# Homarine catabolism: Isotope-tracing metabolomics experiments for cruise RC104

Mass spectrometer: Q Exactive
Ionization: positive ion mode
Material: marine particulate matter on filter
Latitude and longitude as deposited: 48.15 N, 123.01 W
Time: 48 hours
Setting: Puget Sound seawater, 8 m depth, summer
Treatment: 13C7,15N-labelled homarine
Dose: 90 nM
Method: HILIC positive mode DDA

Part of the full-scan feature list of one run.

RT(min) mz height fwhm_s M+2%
8.64 63.0641 1.0e4 18 -
8.66 165.0639 4.8e4 99 -
8.66 225.0204 4.1e4 43 -
8.66 132.0655 1.4e4 31 -
8.66 271.0078 1.3e4 37 -
8.66 270.1478 1.1e4 29 -
8.66 178.1512 1.0e4 10 -
8.66 248.0996 8.9e3 10 -
8.68 168.0687 7.4e4 6 -
8.68 187.1076 5.4e4 56 -
8.68 125.1073 3.4e4 66 -
8.68 143.5250 2.8e4 17 -
8.68 142.6396 2.8e4 17 -
8.68 88.0397 2.3e4 9 -
8.68 155.9817 2.2e4 42 -
8.68 245.0896 2.1e4 22 -
8.68 226.1035 1.1e4 27 -
8.70 82.0143 9.2e4 18 -
8.70 312.9999 7.5e4 48 -
8.70 86.0605 6.2e4 242 -
8.70 141.0310 2.9e4 22 -
8.70 185.0919 2.9e4 17 -
8.70 222.0970 2.5e4 23 -
8.70 191.1025 2.4e4 90 -
8.70 115.0607 2.3e4 8 -
8.70 176.1110 2.2e4 27 -
8.70 82.0657 2.0e4 28 -
8.70 437.9961 1.4e4 34 -
8.70 95.0494 1.4e4 19 -
8.70 227.0179 1.3e4 42 -
8.70 146.1286 1.3e4 13 -
8.70 135.1015 1.1e4 40 -
8.70 224.1643 1.0e4 31 -
8.70 213.0942 9.6e3 17 -
8.73 197.0083 6.9e4 42 -
8.73 180.1242 4.2e4 17 -
8.73 239.0211 4.0e4 39 -
8.73 237.9870 3.3e4 29 -
8.73 179.1044 3.1e4 19 -
8.73 176.1047 2.6e4 19 -
